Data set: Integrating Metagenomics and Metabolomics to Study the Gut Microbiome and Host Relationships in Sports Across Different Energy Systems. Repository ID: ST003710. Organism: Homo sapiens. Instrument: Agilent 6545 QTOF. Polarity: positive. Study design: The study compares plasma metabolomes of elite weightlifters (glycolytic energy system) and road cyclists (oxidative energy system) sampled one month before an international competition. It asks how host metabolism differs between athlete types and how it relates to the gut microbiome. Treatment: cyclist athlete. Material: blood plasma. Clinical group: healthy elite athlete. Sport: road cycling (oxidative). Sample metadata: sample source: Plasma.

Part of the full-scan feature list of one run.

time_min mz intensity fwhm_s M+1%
16.83 787.664 3.0e4 94 -
16.85 656.532 1.6e4 5 41
16.88 680.482 3.0e4 27 -
16.88 612.508 1.7e4 6 43
16.88 814.627 1.3e4 157 39
16.90 850.253 4.7e4 9 80
16.90 281.248 2.6e4 7 21
16.90 407.389 1.7e4 4 30
16.90 465.393 1.0e4 4 -
16.90 708.513 8.6e3 26 58
16.92 663.456 2.4e5 26 45
16.92 593.478 2.8e4 12 -
16.93 764.542 1.9e4 27 60
16.93 568.480 1.9e4 6 44
16.93 591.461 1.3e4 15 44
16.95 332.332 1.2e4 190 32
16.95 685.437 1.0e4 24 45
16.97 524.453 1.8e4 5 32
16.97 366.374 1.3e4 8 29
16.97 881.482 1.1e4 103 -
16.98 615.461 2.1e4 10 -
16.98 480.427 1.8e4 5 35
16.98 726.571 8.8e3 4 -
17.00 419.375 9.9e3 6 -
17.02 682.548 9.5e3 6 47
17.02 375.348 8.5e3 5 -
17.03 673.530 1.6e4 21 49
17.03 681.485 1.4e4 27 -
17.05 520.438 6.3e4 14 38
17.05 638.522 1.2e4 5 48
17.06 617.476 6.5e4 23 -
17.06 595.495 5.2e4 7 34
17.06 566.413 3.7e4 4 47
17.06 522.599 1.7e4 8 45
17.06 559.473 1.1e4 28 48
17.06 565.403 8.5e3 4 -
17.08 577.484 4.4e4 9 43
17.08 594.486 1.6e4 15 -
17.10 1042.687 1.6e4 5 68
17.11 584.264 3.9e5 6 -
17.11 585.270 3.1e5 5 29
17.11 299.140 2.7e5 5 19
17.11 610.185 4.4e4 20 53
17.11 581.240 4.2e4 5 53
17.11 283.108 3.4e4 5 24
17.11 286.131 2.2e4 6 27
17.11 583.254 2.1e4 6 -
17.11 607.253 1.8e4 5 42
17.11 550.469 1.5e4 5 40
17.11 603.223 9.7e3 6 43
17.13 279.232 1.7e4 24 24
17.15 506.441 1.2e4 6 31
17.16 756.556 7.9e4 46 47
17.16 746.571 9.6e3 11 -
17.18 758.650 1.0e5 22 -
17.18 575.468 2.2e4 23 -
17.18 802.538 2.2e4 6 49
17.18 828.553 1.5e4 7 -
17.18 778.540 1.4e4 41 46
17.18 746.593 1.2e4 19 -
17.18 830.567 1.0e4 7 -
17.18 740.642 1.0e4 59 53
17.20 668.621 6.4e4 8 50
17.20 593.477 3.1e4 14 -
17.20 519.404 2.0e4 9 -
17.20 880.478 1.9e4 99 -
17.23 689.561 2.7e4 49 -
17.23 281.248 1.6e4 21 28
17.25 618.480 2.5e4 23 -
17.26 298.348 2.4e4 171 -
17.26 694.636 1.1e4 10 59
17.28 787.665 2.7e4 11 -
17.28 638.610 1.5e4 9 45
17.30 304.301 1.9e4 179 29
17.30 690.564 1.2e4 49 -
17.30 1079.294 9.0e3 40 -
17.30 451.376 8.6e3 6 -
17.31 1072.310 2.6e5 37 102
17.31 776.233 1.3e4 5 -
17.31 777.234 1.1e4 5 73
17.35 149.024 2.5e5 5 9
17.35 121.029 2.5e4 4 -
17.35 391.286 2.0e4 5 -
17.35 413.268 1.7e4 5 32
17.35 167.034 1.1e4 5 -
17.36 121.051 2.1e4 227 -
17.36 270.316 1.3e4 144 -
17.36 568.429 8.7e3 4 -
17.38 1078.303 2.0e4 38 -
17.38 854.574 1.1e4 22 -
17.39 619.492 4.1e4 5 35
17.39 473.319 1.8e4 4 35
17.43 547.521 1.5e4 9 43
17.44 882.491 9.3e3 93 55
17.46 767.579 3.6e4 71 -
17.49 371.102 2.1e4 40 -
17.51 776.233 2.3e4 6 64
17.53 338.344 1.2e6 5 30
17.53 908.240 1.1e5 31 86
17.53 675.679 9.9e4 4 42
